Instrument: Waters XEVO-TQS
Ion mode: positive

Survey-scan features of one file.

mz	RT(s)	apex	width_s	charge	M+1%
628.123	411	6.3e6	28	-	-
652.446	411	5.8e6	25	-	-
797.871	414	9.1e6	370	-	-
562.065	414	8.7e6	25	-	-
562.001	414	7.0e6	47	-	-
520.267	414	6.2e6	25	-	-
563.858	414	6.1e6	28	-	-
540.558	418	7.5e6	139	-	-
579.156	418	6.5e6	171	-	-
533.645	421	1.0e7	354	-	-
578.900	421	8.0e6	70	-	-
665.632	421	7.7e6	294	-	-
579.412	421	6.1e6	44	-	-
518.410	424	7.7e6	133	-	-
564.242	424	7.2e6	215	-	-
666.848	424	6.8e6	155	-	-
579.092	424	6.6e6	142	-	-
652.126	427	6.9e6	92	-	-
117.985	430	1.9e7	272	-	-
622.810	430	9.3e6	225	-	-
564.114	430	8.1e6	149	-	-
584.533	430	8.0e6	149	-	-
583.957	430	5.8e6	32	-	-
118.049	433	2.2e7	240	-	-
118.177	433	2.0e7	228	-	-
117.857	433	1.9e7	136	-	-
117.921	433	1.8e7	329	-	-
118.369	433	1.2e7	348	-	-
606.488	433	7.4e6	123	-	-
519.946	433	6.5e6	25	-	-
117.729	437	1.4e7	301	-	-
666.656	437	9.7e6	399	-	-
474.498	437	7.3e6	38	-	-
118.433	437	7.3e6	142	-	-
623.002	437	7.0e6	177	-	-
608.344	437	6.8e6	117	-	-
388.144	437	6.7e6	47	-	-
520.267	437	6.6e6	25	-	-
652.254	437	6.5e6	127	-	-
388.464	437	6.2e6	54	-	-
140.009	437	5.8e6	16	-	-
117.665	440	9.0e6	228	-	-
753.706	440	8.4e6	348	-	-
579.028	440	7.7e6	158	-	-
358.249	440	6.9e6	28	-	-
754.795	440	6.8e6	38	-	-
752.426	440	6.5e6	51	-	-
496.454	440	6.4e6	60	-	-
540.622	440	6.3e6	79	-	-
651.934	440	6.2e6	25	-	-
540.046	440	6.2e6	13	-	-
496.198	443	6.4e6	28	-	-
622.746	446	1.0e7	288	-	-
798.703	446	7.8e6	244	-	-
474.242	446	7.2e6	70	-	-
563.858	446	6.7e6	120	-	-
518.026	446	5.7e6	32	-	-
798.959	446	5.5e6	25	-	-
798.831	452	7.0e6	47	-	-
579.348	452	6.8e6	16	-	-
303.644	452	6.6e6	35	-	-
667.040	452	6.1e6	98	-	-
358.121	456	6.2e6	25	-	-
564.050	459	7.2e6	120	-	-
563.922	459	6.5e6	85	-	-
667.296	459	6.5e6	108	-	-
652.062	459	5.9e6	19	-	-
118.305	462	1.9e7	228	-	-
562.065	462	7.2e6	98	-	-
563.986	462	7.0e6	152	-	-
652.382	462	6.8e6	35	-	-
518.218	462	6.1e6	35	-	-
535.053	462	5.7e6	19	-	-
667.104	465	7.7e6	127	-	-
622.938	465	7.0e6	136	-	-
564.370	465	6.7e6	142	-	-
357.929	465	5.7e6	32	-	-
666.720	468	8.4e6	294	-	-
578.964	468	7.3e6	155	-	-
520.202	468	7.0e6	79	-	-
535.373	468	5.5e6	22	-	-
608.024	471	7.1e6	123	-	-
606.552	471	7.1e6	51	-	-
578.900	471	6.7e6	111	-	-
520.075	471	5.9e6	35	-	-
118.113	475	2.0e7	345	-	-
754.730	475	7.5e6	130	-	-
489.605	475	6.8e6	66	-	-
621.594	475	6.2e6	41	-	-
117.793	478	1.7e7	263	-	-
842.099	478	7.0e6	41	-	-
652.126	478	6.6e6	70	-	-
561.745	478	6.5e6	19	-	-
650.270	478	5.7e6	44	-	-
798.511	481	1.0e7	557	-	-
797.935	481	9.6e6	519	-	-
578.708	481	9.5e6	380	-	-
564.178	481	8.2e6	70	-	-
584.661	481	7.8e6	63	-	-
650.334	481	7.5e6	35	-	-
